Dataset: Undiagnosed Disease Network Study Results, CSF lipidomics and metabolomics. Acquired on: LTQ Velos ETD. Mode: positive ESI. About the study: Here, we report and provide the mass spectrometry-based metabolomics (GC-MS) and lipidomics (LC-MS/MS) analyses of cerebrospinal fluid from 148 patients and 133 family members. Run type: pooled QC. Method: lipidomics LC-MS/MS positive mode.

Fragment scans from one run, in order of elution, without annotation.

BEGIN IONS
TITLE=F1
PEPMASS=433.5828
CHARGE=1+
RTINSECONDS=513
416.4187 4
401.3458 13
400.3606 3
386.7406 6
373.3242 3
223.1121 20
206.0616 2
205.1225 3
134.0960 5
133.0800 100
END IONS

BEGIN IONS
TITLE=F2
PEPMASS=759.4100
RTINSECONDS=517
701.3594 41
401.2098 100
371.1994 5
284.2690 5
283.2638 19
274.9224 2
245.0941 12
241.0636 7
189.0313 2
END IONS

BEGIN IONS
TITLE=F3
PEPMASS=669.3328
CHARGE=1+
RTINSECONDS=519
669.3348 40
614.2757 20
613.2714 88
558.2118 10
557.2084 53
370.1873 13
369.1842 100
313.1214 32
283.1106 13
181.0269 20
END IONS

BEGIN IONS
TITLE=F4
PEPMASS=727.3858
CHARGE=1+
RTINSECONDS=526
718.9490 14
710.6137 9
709.4890 21
683.6421 9
671.5100 7
669.4573 100
667.6096 14
650.4796 11
642.2213 8
548.2786 10
END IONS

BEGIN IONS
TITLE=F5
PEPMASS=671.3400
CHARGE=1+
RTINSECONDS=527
671.3400 51
615.2770 92
614.2747 100
559.2144 41
558.2122 57
371.1897 40
370.1871 99
369.1840 73
313.1210 27
181.0266 27
END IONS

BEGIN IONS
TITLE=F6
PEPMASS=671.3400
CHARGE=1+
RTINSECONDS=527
639.2877 3
615.2303 74
614.3534 100
613.4462 13
593.3942 6
575.3684 3
559.2330 4
558.2381 5
370.2141 6
369.2151 4
END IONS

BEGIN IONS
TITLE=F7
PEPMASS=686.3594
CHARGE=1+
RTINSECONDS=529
669.4328 100
668.4713 36
641.4055 10
630.3021 19
628.4739 9
626.6987 14
609.5178 11
496.3830 12
387.2055 8
386.1865 8
END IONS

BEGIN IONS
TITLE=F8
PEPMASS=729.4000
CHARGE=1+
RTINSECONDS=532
712.5305 6
711.5014 13
710.3812 4
693.3293 4
685.5362 4
671.3827 100
670.3741 31
669.2469 19
645.0911 5
267.0236 4
END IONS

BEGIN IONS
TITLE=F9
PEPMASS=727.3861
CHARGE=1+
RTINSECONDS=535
710.5327 11
709.2993 23
701.6225 7
691.3069 5
682.5187 5
670.0374 6
669.2266 100
667.1668 10
621.5773 4
597.4939 5
END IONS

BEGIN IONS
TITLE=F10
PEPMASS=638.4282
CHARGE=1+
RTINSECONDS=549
582.2874 100
581.2830 17
526.2242 23
525.2219 8
354.1919 66
353.1888 55
298.1296 6
297.1256 8
241.0633 5
165.0316 15
END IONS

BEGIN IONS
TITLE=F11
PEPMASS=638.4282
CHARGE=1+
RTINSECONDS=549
582.9629 2
582.2926 100
581.3585 14
526.2502 4
354.2260 6
353.2031 5
END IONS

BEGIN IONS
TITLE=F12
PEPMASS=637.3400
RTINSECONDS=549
637.3444 100
581.2845 60
525.2232 10
525.1586 2
353.1888 45
297.1260 4
241.0634 2
165.0316 3
END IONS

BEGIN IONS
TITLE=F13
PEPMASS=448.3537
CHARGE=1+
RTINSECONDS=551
448.3508 100
431.2943 37
430.3827 41
429.6759 20
416.3939 48
290.1693 59
289.2996 36
224.1049 21
142.0800 27
141.1106 62
END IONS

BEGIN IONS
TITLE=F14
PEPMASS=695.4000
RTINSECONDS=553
695.3945 61
637.3433 100
581.2792 12
353.1875 3
184.0740 2
END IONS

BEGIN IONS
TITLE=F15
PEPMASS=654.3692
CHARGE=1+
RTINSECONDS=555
645.7283 6
637.3604 100
636.2926 16
622.3904 4
618.4669 4
598.2726 7
596.3956 10
594.3639 6
569.2323 9
399.0518 3
END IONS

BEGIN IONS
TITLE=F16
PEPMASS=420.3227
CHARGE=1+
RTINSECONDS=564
403.2871 100
401.4590 40
385.3345 19
379.2067 11
361.1797 17
360.2095 18
359.3487 14
357.2112 14
227.1899 13
181.0175 53
END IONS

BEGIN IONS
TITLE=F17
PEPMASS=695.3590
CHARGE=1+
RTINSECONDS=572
686.9821 12
677.4800 21
663.2346 10
657.0200 11
637.4908 20
635.3932 31
414.3278 8
365.0619 8
185.0979 12
184.0829 100
END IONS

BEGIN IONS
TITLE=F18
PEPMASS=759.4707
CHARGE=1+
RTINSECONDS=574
429.2529 22
369.2325 12
346.1779 4
313.2054 9
306.1092 9
295.1950 35
220.0972 10
219.1748 100
217.1592 9
163.1116 4
END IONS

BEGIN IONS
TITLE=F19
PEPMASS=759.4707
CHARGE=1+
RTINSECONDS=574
742.5438 13
699.4600 46
686.3301 21
630.1742 100
524.2612 95
523.5970 7
468.1882 30
429.1550 14
219.1206 26
217.1184 14
END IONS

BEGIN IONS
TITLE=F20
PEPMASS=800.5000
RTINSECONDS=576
782.6485 19
769.6664 16
764.4523 16
754.5773 16
742.3787 14
740.4422 19
726.6027 27
715.1985 18
713.3913 100
681.3926 33
END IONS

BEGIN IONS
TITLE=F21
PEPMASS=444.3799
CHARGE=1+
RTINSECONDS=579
444.3848 100
427.2298 65
426.3039 35
409.2890 18
385.1288 6
384.1790 11
359.2708 7
342.3525 59
325.3485 7
324.3637 8
END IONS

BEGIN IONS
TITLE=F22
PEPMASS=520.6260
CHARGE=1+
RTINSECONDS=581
514.2890 5
503.3689 100
502.3729 21
484.4741 5
474.5103 4
463.3237 5
461.3885 11
460.1917 4
418.3392 5
309.3818 6
END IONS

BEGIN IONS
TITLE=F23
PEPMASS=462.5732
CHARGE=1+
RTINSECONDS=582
445.5398 100
402.4890 2
162.1641 2
146.0897 3
145.0476 82
143.0604 31
END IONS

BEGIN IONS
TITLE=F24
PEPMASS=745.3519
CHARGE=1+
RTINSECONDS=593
728.6212 36
727.5616 43
687.3066 100
685.6431 2
END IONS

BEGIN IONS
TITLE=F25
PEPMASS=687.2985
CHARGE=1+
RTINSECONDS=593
687.3004 24
632.2435 6
631.2374 100
576.1778 4
575.1747 78
519.1118 15
387.1502 67
331.0871 24
239.0475 3
198.9929 21
END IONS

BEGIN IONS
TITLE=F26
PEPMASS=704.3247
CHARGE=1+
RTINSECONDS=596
696.0614 17
695.2889 56
687.3511 100
686.6632 9
648.3284 4
569.1650 4
END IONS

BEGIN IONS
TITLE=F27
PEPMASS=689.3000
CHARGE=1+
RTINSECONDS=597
689.2989 24
633.2353 100
632.2405 31
577.1719 73
576.1778 22
521.1090 13
389.1472 54
388.1534 17
333.0843 21
200.9897 16
END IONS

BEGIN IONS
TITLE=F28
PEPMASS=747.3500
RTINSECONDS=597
739.0754 13
730.5754 5
729.5541 17
728.3167 3
711.5494 3
689.3999 100
688.3480 64
687.2256 20
671.4982 3
644.1346 3
END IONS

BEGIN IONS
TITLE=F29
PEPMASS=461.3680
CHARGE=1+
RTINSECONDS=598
401.3475 21
400.3413 5
223.1386 61
206.1117 95
205.1056 100
204.0995 6
191.1122 7
164.1010 5
163.1171 65
162.1110 20
END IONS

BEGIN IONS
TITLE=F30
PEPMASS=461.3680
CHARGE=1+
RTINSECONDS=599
443.3985 16
442.3941 11
429.3720 70
428.4489 28
401.3698 18
400.4112 7
223.1455 100
222.1912 6
206.1292 16
205.1546 21
END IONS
